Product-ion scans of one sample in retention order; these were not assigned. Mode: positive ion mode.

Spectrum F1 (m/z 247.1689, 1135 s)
m/z (Th) | INTENSITY [%]
:-: | :-:
104.895 | 7
144.076 | 9
145.032 | 23
145.998 | 26
170.048 | 9
186.225 | 10
188.144 | 15
201.996 | 21
212.090 | 100
230.155 | 91

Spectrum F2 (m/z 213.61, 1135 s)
m/z (Th) | INTENSITY [%]
:-: | :-:
131.016 | 9
157.967 | 19
169.047 | 33
171.115 | 29
171.948 | 13
177.175 | 10
185.057 | 52
186.138 | 10
195.103 | 100
196.064 | 15

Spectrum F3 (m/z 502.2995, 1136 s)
m/z (Th) | INTENSITY [%]
:-: | :-:
170.866 | 14
213.138 | 38
231.195 | 40
305.283 | 9
323.221 | 100
393.302 | 9
452.104 | 9
467.051 | 40
484.501 | 62
485.116 | 31

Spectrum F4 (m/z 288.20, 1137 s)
m/z (Th) | INTENSITY [%]
:-: | :-:
187.086 | 17
220.942 | 18
229.197 | 39
232.169 | 38
243.142 | 26
247.157 | 60
257.786 | 21
270.191 | 100
271.029 | 41
286.349 | 24

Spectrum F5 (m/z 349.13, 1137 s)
m/z (Th) | INTENSITY [%]
:-: | :-:
259.282 | 5
267.151 | 5
275.102 | 7
281.292 | 14
298.282 | 6
299.221 | 21
303.234 | 100
308.100 | 6
317.251 | 32
331.103 | 70

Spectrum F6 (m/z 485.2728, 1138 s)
m/z (Th) | INTENSITY [%]
:-: | :-:
323.299 | 50
324.000 | 16
365.317 | 16
393.320 | 16
438.979 | 43
440.131 | 33
447.530 | 21
467.233 | 100
467.815 | 16
468.561 | 19

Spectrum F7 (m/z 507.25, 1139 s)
m/z (Th) | INTENSITY [%]
:-: | :-:
203.017 | 52
264.999 | 45
321.164 | 13
345.183 | 97
379.085 | 16
451.319 | 33
460.958 | 100
469.060 | 24
479.959 | 11
489.193 | 53

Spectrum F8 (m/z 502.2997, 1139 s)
m/z (Th) | INTENSITY [%]
:-: | :-:
232.281 | 44
287.202 | 30
309.315 | 57
323.384 | 83
324.165 | 25
393.219 | 38
468.265 | 70
470.492 | 37
485.297 | 54
486.044 | 100

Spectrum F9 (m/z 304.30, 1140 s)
m/z (Th) | INTENSITY [%]
:-: | :-:
90.964 | 12
212.201 | 100
262.934 | 5
286.227 | 10
287.079 | 3
304.297 | 86

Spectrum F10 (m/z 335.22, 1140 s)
m/z (Th) | INTENSITY [%]
:-: | :-:
149.013 | 22
204.965 | 17
235.015 | 10
246.737 | 9
258.977 | 12
263.149 | 10
281.092 | 11
289.196 | 19
299.124 | 29
317.065 | 100

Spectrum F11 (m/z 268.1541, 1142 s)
m/z (Th) | INTENSITY [%]
:-: | :-:
156.071 | 3
222.971 | 100
227.060 | 7
247.176 | 4
250.132 | 11
250.795 | 2
252.236 | 3

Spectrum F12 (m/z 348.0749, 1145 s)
m/z (Th) | INTENSITY [%]
:-: | :-:
136.066 | 4
201.173 | 4
235.026 | 4
236.855 | 13
242.120 | 12
254.778 | 8
263.979 | 3
265.116 | 5
307.010 | 100
329.108 | 4

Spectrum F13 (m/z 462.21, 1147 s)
m/z (Th) | INTENSITY [%]
:-: | :-:
245.114 | 76
307.131 | 100
327.058 | 49
350.721 | 42
389.185 | 95
406.969 | 89
415.982 | 90
438.833 | 46
445.547 | 55
452.750 | 73

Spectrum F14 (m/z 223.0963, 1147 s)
m/z (Th) | INTENSITY [%]
:-: | :-:
99.992 | 3
177.007 | 20
177.988 | 36
179.017 | 100

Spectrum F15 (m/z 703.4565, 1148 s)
m/z (Th) | INTENSITY [%]
:-: | :-:
221.136 | 17
251.183 | 16
463.155 | 13
483.361 | 22
549.435 | 39
611.117 | 34
639.580 | 24
653.469 | 15
671.307 | 100
684.879 | 13

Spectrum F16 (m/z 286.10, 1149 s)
m/z (Th) | INTENSITY [%]
:-: | :-:
109.042 | 34
122.890 | 40
209.073 | 31
239.044 | 44
241.951 | 43
250.232 | 36
254.762 | 29
267.228 | 71
268.297 | 51
268.940 | 100

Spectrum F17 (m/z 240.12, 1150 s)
m/z (Th) | INTENSITY [%]
:-: | :-:
95.098 | 25
112.996 | 22
151.977 | 37
195.060 | 43
198.111 | 23
208.099 | 29
212.162 | 27
221.915 | 19
223.085 | 45
227.941 | 100

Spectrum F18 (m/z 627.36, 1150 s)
m/z (Th) | INTENSITY [%]
:-: | :-:
281.125 | 11
302.844 | 45
405.168 | 100
447.105 | 22
567.251 | 11
569.536 | 12
591.337 | 13
608.417 | 34
609.269 | 10
617.590 | 32

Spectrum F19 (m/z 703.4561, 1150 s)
m/z (Th) | INTENSITY [%]
:-: | :-:
251.106 | 22
341.147 | 18
353.282 | 17
405.325 | 23
481.173 | 17
549.277 | 17
550.387 | 28
612.388 | 28
640.492 | 28
672.423 | 100

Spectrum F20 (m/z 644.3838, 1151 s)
m/z (Th) | INTENSITY [%]
:-: | :-:
285.095 | 33
302.195 | 12
303.070 | 100
422.289 | 19
447.475 | 94
502.199 | 14
585.315 | 18
609.441 | 51
626.501 | 73
627.172 | 40

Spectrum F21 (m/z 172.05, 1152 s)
m/z (Th) | INTENSITY [%]
:-: | :-:
71.936 | 8
88.007 | 17
88.897 | 67
89.984 | 26
102.137 | 17
116.015 | 51
130.036 | 100
153.976 | 14
155.118 | 16
169.040 | 62

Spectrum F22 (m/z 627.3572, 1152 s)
m/z (Th) | INTENSITY [%]
:-: | :-:
205.054 | 44
345.098 | 72
363.262 | 50
403.117 | 46
406.045 | 69
407.277 | 55
427.236 | 37
569.398 | 97
583.685 | 51
610.218 | 100

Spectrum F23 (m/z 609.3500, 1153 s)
m/z (Th) | INTENSITY [%]
:-: | :-:
285.267 | 72
327.354 | 11
373.430 | 11
392.896 | 6
429.199 | 100
446.662 | 8
447.468 | 25
563.246 | 12
567.134 | 11
573.086 | 14

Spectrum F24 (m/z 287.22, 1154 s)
m/z (Th) | INTENSITY [%]
:-: | :-:
158.992 | 7
173.068 | 6
177.016 | 4
243.755 | 3
251.165 | 37
254.319 | 7
255.116 | 6
255.992 | 5
269.062 | 100
278.216 | 4

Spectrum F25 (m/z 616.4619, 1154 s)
m/z (Th) | INTENSITY [%]
:-: | :-:
207.017 | 9
291.137 | 13
305.142 | 17
348.657 | 12
367.214 | 10
580.312 | 20
580.925 | 8
581.426 | 12
592.366 | 14
599.086 | 100

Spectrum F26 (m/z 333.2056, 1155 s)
m/z (Th) | INTENSITY [%]
:-: | :-:
147.046 | 16
199.227 | 12
201.183 | 12
223.157 | 10
228.085 | 26
252.097 | 100
279.245 | 22
297.080 | 55
315.205 | 95
324.319 | 13

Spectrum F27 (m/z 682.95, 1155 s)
m/z (Th) | INTENSITY [%]
:-: | :-:
305.150 | 4
380.246 | 4
525.980 | 3
546.887 | 3
582.374 | 4
629.560 | 3
636.763 | 13
646.318 | 3
664.114 | 13
664.932 | 100

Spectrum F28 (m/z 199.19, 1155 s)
m/z (Th) | INTENSITY [%]
:-: | :-:
83.927 | 23
96.013 | 9
96.926 | 14
101.092 | 9
108.082 | 10
122.047 | 8
139.121 | 11
157.120 | 17
157.870 | 100
181.091 | 46

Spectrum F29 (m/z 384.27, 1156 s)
m/z (Th) | INTENSITY [%]
:-: | :-:
135.174 | 22
187.089 | 32
281.237 | 74
313.195 | 69
331.166 | 100
348.384 | 21
349.175 | 69
361.386 | 21
366.077 | 21
367.141 | 16

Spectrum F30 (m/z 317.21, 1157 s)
m/z (Th) | INTENSITY [%]
:-: | :-:
203.064 | 16
205.059 | 5
215.018 | 5
263.202 | 19
271.084 | 6
275.938 | 5
281.223 | 23
289.287 | 4
299.174 | 100
301.177 | 4

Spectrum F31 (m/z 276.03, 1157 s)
m/z (Th) | INTENSITY [%]
:-: | :-:
140.019 | 11
164.131 | 15
215.181 | 11
220.088 | 15
232.201 | 9
234.962 | 100
257.313 | 23
258.231 | 17
259.119 | 8
267.054 | 14

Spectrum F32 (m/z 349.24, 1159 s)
m/z (Th) | INTENSITY [%]
:-: | :-:
187.117 | 14
201.189 | 9
243.060 | 11
281.158 | 32
299.162 | 89
303.104 | 13
307.748 | 14
313.178 | 31
317.242 | 24
331.120 | 100

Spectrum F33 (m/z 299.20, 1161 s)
m/z (Th) | INTENSITY [%]
:-: | :-:
145.018 | 16
185.084 | 12
197.083 | 10
207.056 | 9
211.060 | 10
239.175 | 16
253.039 | 20
263.137 | 34
271.023 | 8
281.156 | 100

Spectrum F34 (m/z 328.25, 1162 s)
m/z (Th) | INTENSITY [%]
:-: | :-:
114.007 | 22
155.972 | 13
205.011 | 9
215.240 | 7
233.149 | 46
250.190 | 11
251.150 | 27
268.214 | 32
292.280 | 30
310.178 | 100

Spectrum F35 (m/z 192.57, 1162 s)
m/z (Th) | INTENSITY [%]
:-: | :-:
118.903 | 10
123.133 | 2
137.053 | 3
149.196 | 4
149.980 | 8
150.929 | 21
151.914 | 100
165.112 | 3
171.990 | 35
175.072 | 10

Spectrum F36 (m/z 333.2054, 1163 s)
m/z (Th) | INTENSITY [%]
:-: | :-:
149.042 | 13
175.048 | 9
222.952 | 10
224.116 | 9
271.170 | 9
281.159 | 37
290.228 | 8
299.159 | 89
317.166 | 100
326.729 | 12

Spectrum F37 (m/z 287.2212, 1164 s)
m/z (Th) | INTENSITY [%]
:-: | :-:
140.866 | 4
142.053 | 7
158.977 | 12
159.858 | 11
252.070 | 20
255.160 | 3
257.098 | 3
270.137 | 100
271.150 | 8
278.853 | 3

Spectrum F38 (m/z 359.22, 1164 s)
m/z (Th) | INTENSITY [%]
:-: | :-:
108.977 | 8
154.838 | 2
161.021 | 12
171.015 | 9
187.077 | 6
189.064 | 14
196.911 | 2
313.250 | 5
323.114 | 8
341.113 | 100

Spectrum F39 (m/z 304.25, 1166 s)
m/z (Th) | INTENSITY [%]
:-: | :-:
221.965 | 6
226.079 | 8
251.017 | 33
259.040 | 6
262.904 | 14
269.072 | 100
282.258 | 5
284.007 | 5
285.980 | 11
286.936 | 76

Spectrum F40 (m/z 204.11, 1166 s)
m/z (Th) | INTENSITY [%]
:-: | :-:
122.050 | 13
143.077 | 10
144.182 | 6
161.100 | 17
162.122 | 18
163.034 | 5
172.127 | 27
186.054 | 65
189.076 | 15
192.036 | 100

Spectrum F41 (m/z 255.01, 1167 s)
m/z (Th) | INTENSITY [%]
:-: | :-:
87.897 | 100
108.966 | 3
195.108 | 3
199.080 | 6
209.129 | 5
219.258 | 3
223.159 | 6
236.294 | 8
237.196 | 41
238.284 | 3

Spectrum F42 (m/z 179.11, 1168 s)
m/z (Th) | INTENSITY [%]
:-: | :-:
56.898 | 77
109.147 | 3
118.952 | 3
133.089 | 4
136.907 | 9
138.054 | 6
150.941 | 100
159.194 | 4
161.065 | 10
161.989 | 3

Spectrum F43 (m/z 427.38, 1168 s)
m/z (Th) | INTENSITY [%]
:-: | :-:
128.924 | 30
171.058 | 6
269.052 | 100
287.000 | 64
301.293 | 4
315.306 | 7
344.831 | 5
346.314 | 6
385.101 | 6
409.188 | 10

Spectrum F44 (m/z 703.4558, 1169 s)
m/z (Th) | INTENSITY [%]
:-: | :-:
221.000 | 11
281.208 | 13
343.399 | 10
373.213 | 9
458.764 | 8
549.264 | 22
611.372 | 18
639.410 | 18
653.477 | 8
671.323 | 100

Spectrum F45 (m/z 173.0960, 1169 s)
m/z (Th) | INTENSITY [%]
:-: | :-:
66.911 | 8
94.868 | 53
128.941 | 12
130.971 | 16
131.913 | 49
142.957 | 20
144.999 | 100
151.847 | 8
155.019 | 19
158.068 | 4

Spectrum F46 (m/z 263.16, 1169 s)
m/z (Th) | INTENSITY [%]
:-: | :-:
134.903 | 8
146.978 | 10
149.154 | 8
159.076 | 15
161.060 | 16
177.065 | 17
179.119 | 9
217.033 | 12
227.103 | 37
245.138 | 100

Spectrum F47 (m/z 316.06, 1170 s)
m/z (Th) | INTENSITY [%]
:-: | :-:
241.210 | 33
255.193 | 50
257.234 | 24
269.765 | 45
271.193 | 99
274.923 | 27
287.893 | 27
297.272 | 31
298.139 | 100
299.259 | 29

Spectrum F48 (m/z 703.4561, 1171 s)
m/z (Th) | INTENSITY [%]
:-: | :-:
239.882 | 29
386.465 | 38
457.151 | 37
520.750 | 38
560.552 | 30
582.320 | 29
622.897 | 60
640.296 | 71
672.379 | 100
686.770 | 35

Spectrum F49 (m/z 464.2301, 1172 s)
m/z (Th) | INTENSITY [%]
:-: | :-:
268.318 | 23
299.184 | 100
366.248 | 100
387.131 | 21
389.305 | 25
417.087 | 24
419.144 | 29
445.867 | 99
446.521 | 29
447.259 | 25

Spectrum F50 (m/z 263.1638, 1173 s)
m/z (Th) | INTENSITY [%]
:-: | :-:
160.135 | 12
161.084 | 10
162.073 | 7
177.083 | 10
178.070 | 20
180.159 | 8
200.122 | 12
218.130 | 9
228.120 | 48
246.147 | 100

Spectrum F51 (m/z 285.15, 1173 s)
m/z (Th) | INTENSITY [%]
:-: | :-:
171.005 | 10
223.024 | 15
228.249 | 8
229.289 | 9
238.873 | 17
243.131 | 20
244.061 | 10
253.057 | 13
266.283 | 7
267.230 | 100

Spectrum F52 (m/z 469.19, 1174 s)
m/z (Th) | INTENSITY [%]
:-: | :-:
135.118 | 25
189.234 | 29
215.214 | 84
233.000 | 26
275.109 | 33
299.338 | 28
307.333 | 100
389.304 | 24
415.402 | 27
451.395 | 57

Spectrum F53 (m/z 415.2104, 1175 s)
m/z (Th) | INTENSITY [%]
:-: | :-:
119.012 | 100
133.118 | 13
163.050 | 6
199.239 | 6
251.285 | 8
277.025 | 5
294.873 | 13
369.150 | 11
383.205 | 7
397.111 | 15

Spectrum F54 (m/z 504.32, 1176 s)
m/z (Th) | INTENSITY [%]
:-: | :-:
306.986 | 16
319.050 | 24
325.159 | 66
384.261 | 100
411.220 | 14
423.322 | 18
433.397 | 15
444.089 | 18
469.298 | 89
486.416 | 42

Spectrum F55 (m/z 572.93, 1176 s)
m/z (Th) | INTENSITY [%]
:-: | :-:
262.933 | 2
316.963 | 30
318.044 | 19
318.892 | 100
519.282 | 9
527.285 | 6
534.696 | 3
536.077 | 4
554.175 | 10
555.226 | 9

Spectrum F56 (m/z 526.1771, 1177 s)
m/z (Th) | INTENSITY [%]
:-: | :-:
255.300 | 31
407.493 | 28
444.936 | 27
445.680 | 42
465.006 | 27
469.126 | 27
478.929 | 29
480.957 | 55
493.070 | 31
508.936 | 100

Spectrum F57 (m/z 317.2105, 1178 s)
m/z (Th) | INTENSITY [%]
:-: | :-:
187.172 | 6
209.107 | 6
225.265 | 8
227.107 | 8
243.160 | 8
245.221 | 30
253.223 | 6
263.138 | 33
281.165 | 38
299.159 | 100

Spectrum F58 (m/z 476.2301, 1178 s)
m/z (Th) | INTENSITY [%]
:-: | :-:
257.006 | 100
258.202 | 52
314.023 | 48
325.211 | 43
333.372 | 95
357.140 | 45
375.309 | 51
395.157 | 70
459.188 | 55
467.339 | 46

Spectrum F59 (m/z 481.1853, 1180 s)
m/z (Th) | INTENSITY [%]
:-: | :-:
249.305 | 22
368.989 | 35
378.928 | 50
383.120 | 100
401.115 | 27
402.085 | 24
427.512 | 40
444.959 | 25
446.336 | 25
463.112 | 38

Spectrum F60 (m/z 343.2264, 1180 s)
m/z (Th) | INTENSITY [%]
:-: | :-:
211.097 | 6
212.940 | 6
227.168 | 7
231.208 | 9
255.098 | 10
273.131 | 4
283.058 | 7
297.217 | 5
307.222 | 19
325.198 | 100

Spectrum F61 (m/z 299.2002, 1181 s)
m/z (Th) | INTENSITY [%]
:-: | :-:
159.173 | 14
171.007 | 18
185.159 | 28
197.130 | 12
221.068 | 13
239.188 | 48
253.148 | 18
257.277 | 14
263.203 | 59
281.157 | 100

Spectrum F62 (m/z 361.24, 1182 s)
m/z (Th) | INTENSITY [%]
:-: | :-:
187.212 | 12
233.077 | 6
245.086 | 19
278.164 | 14
289.192 | 6
301.276 | 10
303.048 | 10
307.180 | 15
325.249 | 49
343.147 | 100

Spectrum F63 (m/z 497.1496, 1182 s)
m/z (Th) | INTENSITY [%]
:-: | :-:
301.162 | 4
363.290 | 4
381.002 | 10
399.080 | 100
417.204 | 8
461.039 | 11
479.302 | 15

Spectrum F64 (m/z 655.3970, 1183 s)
m/z (Th) | INTENSITY [%]
:-: | :-:
355.191 | 60
361.153 | 40
387.422 | 54
521.266 | 69
539.464 | 23
562.902 | 54
563.486 | 100
577.452 | 23
595.288 | 46
609.271 | 24

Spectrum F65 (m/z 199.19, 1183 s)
m/z (Th) | INTENSITY [%]
:-: | :-:
84.015 | 11
95.994 | 11
97.041 | 8
108.035 | 10
120.972 | 12
157.092 | 13
157.891 | 36
163.078 | 9
171.085 | 17
181.045 | 100

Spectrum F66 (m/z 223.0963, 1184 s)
m/z (Th) | INTENSITY [%]
:-: | :-:
120.987 | 5
165.069 | 9
176.986 | 24
177.999 | 100
181.181 | 2
182.853 | 24
195.112 | 2
202.942 | 5
206.095 | 3
207.000 | 3

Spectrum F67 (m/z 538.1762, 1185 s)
m/z (Th) | INTENSITY [%]
:-: | :-:
281.012 | 26
285.343 | 33
391.232 | 22
423.945 | 28
426.983 | 25
445.154 | 37
477.015 | 38
502.019 | 68
520.069 | 100
520.697 | 75

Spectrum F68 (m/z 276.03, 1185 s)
m/z (Th) | INTENSITY [%]
:-: | :-:
141.082 | 4
197.887 | 4
215.888 | 6
219.209 | 5
234.040 | 7
234.836 | 100
243.156 | 5
256.915 | 19
258.000 | 12
259.058 | 13

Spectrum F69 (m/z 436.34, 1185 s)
m/z (Th) | INTENSITY [%]
:-: | :-:
298.918 | 4
331.073 | 5
343.412 | 5
390.378 | 13
391.149 | 100
395.188 | 5
400.150 | 5
400.960 | 22
403.915 | 4
419.086 | 4

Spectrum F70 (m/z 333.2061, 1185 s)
m/z (Th) | INTENSITY [%]
:-: | :-:
135.064 | 3
149.107 | 5
153.187 | 4
254.903 | 3
259.300 | 4
279.107 | 3
287.256 | 3
297.160 | 10
301.331 | 4
315.119 | 100

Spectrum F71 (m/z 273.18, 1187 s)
m/z (Th) | INTENSITY [%]
:-: | :-:
121.051 | 7
132.954 | 38
167.074 | 40
171.015 | 7
185.209 | 7
213.213 | 6
227.921 | 100
237.223 | 5
245.208 | 5
255.093 | 63

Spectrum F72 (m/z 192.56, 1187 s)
m/z (Th) | INTENSITY [%]
:-: | :-:
56.938 | 3
109.112 | 4
118.976 | 8
136.998 | 12
149.925 | 11
150.868 | 19
151.817 | 100
165.114 | 2
174.055 | 13
180.186 | 12

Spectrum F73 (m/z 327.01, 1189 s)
m/z (Th) | INTENSITY [%]
:-: | :-:
174.970 | 17
250.845 | 100
270.171 | 6
309.182 | 7

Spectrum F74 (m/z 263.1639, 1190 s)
m/z (Th) | INTENSITY [%]
:-: | :-:
108.957 | 18
135.085 | 10
147.022 | 18
161.088 | 18
185.105 | 9
199.158 | 15
209.165 | 8
217.086 | 8
227.164 | 23
245.139 | 100

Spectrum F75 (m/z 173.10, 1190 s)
m/z (Th) | INTENSITY [%]
:-: | :-:
66.918 | 6
94.907 | 57
129.056 | 9
130.160 | 5
130.981 | 21
131.859 | 86
142.947 | 25
144.937 | 100
154.999 | 25
158.042 | 5

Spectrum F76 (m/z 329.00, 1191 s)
m/z (Th) | INTENSITY [%]
:-: | :-:
140.072 | 9
174.891 | 20
177.017 | 10
233.234 | 10
250.953 | 61
252.858 | 100
268.091 | 31
283.037 | 17
310.255 | 17
311.219 | 13

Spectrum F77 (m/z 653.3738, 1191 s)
m/z (Th) | INTENSITY [%]
:-: | :-:
232.830 | 31
329.225 | 74
436.753 | 33
505.129 | 37
509.873 | 74
534.950 | 100
554.938 | 67
573.119 | 71
622.686 | 35
635.244 | 44

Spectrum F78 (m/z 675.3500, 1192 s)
m/z (Th) | INTENSITY [%]
:-: | :-:
365.132 | 5
421.190 | 6
513.368 | 100
514.263 | 11
527.174 | 5
640.233 | 3
657.190 | 4

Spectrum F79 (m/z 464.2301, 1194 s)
m/z (Th) | INTENSITY [%]
:-: | :-:
219.115 | 32
251.026 | 25
267.964 | 80
299.277 | 55
317.118 | 52
365.879 | 100
368.054 | 19
383.900 | 75
419.216 | 27
445.332 | 58

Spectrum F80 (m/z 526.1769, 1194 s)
m/z (Th) | INTENSITY [%]
:-: | :-:
195.205 | 7
217.167 | 3
296.364 | 11
471.337 | 6
485.072 | 100
508.421 | 14

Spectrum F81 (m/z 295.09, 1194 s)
m/z (Th) | INTENSITY [%]
:-: | :-:
201.001 | 100
202.028 | 4
216.949 | 21
218.995 | 4
235.048 | 4

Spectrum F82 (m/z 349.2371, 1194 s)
m/z (Th) | INTENSITY [%]
:-: | :-:
163.042 | 6
171.078 | 5
192.998 | 6
221.087 | 5
263.111 | 5
281.124 | 18
299.132 | 82
312.909 | 6
317.190 | 31
331.129 | 100

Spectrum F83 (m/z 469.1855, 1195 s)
m/z (Th) | INTENSITY [%]
:-: | :-:
273.110 | 4
299.236 | 7
371.243 | 100
373.161 | 10
382.093 | 5
389.183 | 33
399.234 | 5
411.290 | 8
419.120 | 4
451.255 | 7

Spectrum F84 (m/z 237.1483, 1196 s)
m/z (Th) | INTENSITY [%]
:-: | :-:
117.083 | 7
139.061 | 4
173.169 | 11
180.951 | 7
183.173 | 23
195.165 | 7
195.934 | 6
201.023 | 42
216.017 | 9
219.055 | 100

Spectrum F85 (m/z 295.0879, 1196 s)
m/z (Th) | INTENSITY [%]
:-: | :-:
200.991 | 100
201.988 | 36
216.999 | 19
217.999 | 8
218.993 | 3
235.078 | 3

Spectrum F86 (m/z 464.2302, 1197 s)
m/z (Th) | INTENSITY [%]
:-: | :-:
171.110 | 100
268.847 | 46
295.107 | 52
300.083 | 37
317.315 | 28
350.385 | 29
367.024 | 34
385.014 | 25
433.387 | 50
447.177 | 27

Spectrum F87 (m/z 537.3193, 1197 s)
m/z (Th) | INTENSITY [%]
:-: | :-:
209.253 | 17
376.973 | 30
473.368 | 17
490.852 | 35
491.685 | 27
500.903 | 100
518.807 | 47
519.537 | 23
520.367 | 31
528.163 | 16

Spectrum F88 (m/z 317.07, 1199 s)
m/z (Th) | INTENSITY [%]
:-: | :-:
185.035 | 5
199.096 | 7
203.252 | 7
205.121 | 15
229.214 | 16
247.173 | 7
263.229 | 10
271.104 | 6
281.089 | 36
299.176 | 100

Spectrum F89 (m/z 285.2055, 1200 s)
m/z (Th) | INTENSITY [%]
:-: | :-:
109.018 | 21
113.023 | 2
133.085 | 3
203.183 | 11
221.076 | 10
225.041 | 2
239.080 | 100
257.188 | 2
267.065 | 28

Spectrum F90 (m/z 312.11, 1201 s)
m/z (Th) | INTENSITY [%]
:-: | :-:
152.870 | 42
222.146 | 50
228.160 | 60
254.305 | 71
270.781 | 100
271.325 | 57
284.194 | 98
285.076 | 66
288.823 | 93
295.281 | 47

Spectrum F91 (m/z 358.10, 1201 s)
m/z (Th) | INTENSITY [%]
:-: | :-:
251.059 | 2
263.035 | 2
299.232 | 8
301.318 | 3
311.245 | 2
316.907 | 100
321.169 | 2
325.270 | 5
339.154 | 19
340.330 | 16

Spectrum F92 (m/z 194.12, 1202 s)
m/z (Th) | INTENSITY [%]
:-: | :-:
134.993 | 3
152.915 | 8
166.022 | 100
179.010 | 21

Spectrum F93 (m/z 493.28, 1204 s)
m/z (Th) | INTENSITY [%]
:-: | :-:
187.142 | 34
229.254 | 30
239.177 | 42
257.182 | 31
331.236 | 100
347.195 | 39
401.126 | 28
447.180 | 47
449.250 | 35
475.345 | 91

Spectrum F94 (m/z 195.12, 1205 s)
m/z (Th) | INTENSITY [%]
:-: | :-:
137.895 | 2
153.869 | 18
166.031 | 100
166.990 | 80
176.868 | 2
179.022 | 17
180.062 | 17

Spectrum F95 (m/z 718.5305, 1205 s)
m/z (Th) | INTENSITY [%]
:-: | :-:
219.210 | 23
277.120 | 23
393.036 | 17
486.099 | 11
593.500 | 11
602.609 | 25
683.167 | 9
686.573 | 16
689.667 | 24
701.221 | 100

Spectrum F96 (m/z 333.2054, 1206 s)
m/z (Th) | INTENSITY [%]
:-: | :-:
149.010 | 100
193.214 | 4
196.989 | 12
211.237 | 4
255.150 | 77
273.082 | 21
287.292 | 7
297.286 | 41
301.197 | 5
315.146 | 62

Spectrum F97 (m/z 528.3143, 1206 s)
m/z (Th) | INTENSITY [%]
:-: | :-:
173.221 | 16
239.175 | 5
257.194 | 6
274.831 | 5
331.036 | 6
349.219 | 6
475.072 | 11
487.144 | 5
493.189 | 100
497.243 | 4

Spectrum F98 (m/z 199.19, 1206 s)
m/z (Th) | INTENSITY [%]
:-: | :-:
83.005 | 22
84.010 | 20
98.127 | 22
122.046 | 20
143.138 | 17
157.009 | 24
157.879 | 100
163.079 | 35
178.099 | 16
181.159 | 68

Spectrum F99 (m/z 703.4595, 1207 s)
m/z (Th) | INTENSITY [%]
:-: | :-:
221.182 | 35
235.156 | 66
317.383 | 99
452.070 | 47
483.503 | 31
549.393 | 45
611.332 | 100
643.680 | 40
665.917 | 41
671.528 | 96

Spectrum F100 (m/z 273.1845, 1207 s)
m/z (Th) | INTENSITY [%]
:-: | :-:
132.929 | 55
149.016 | 8
167.039 | 39
198.971 | 11
227.136 | 14
227.945 | 79
231.219 | 10
237.074 | 16
245.275 | 8
255.167 | 100

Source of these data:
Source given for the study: sea water
Mass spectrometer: TSQ Vantage (Thermo Scientific)
Material: surface seawater
Setting: coastal bay, surface water
Method: reverse phase LC, TSQ Vantage SRM, ESI
Project: MetaboLights MTBLS293 - GNPS Metabolites from surface seawater collected in Narragansett Bay
Accession: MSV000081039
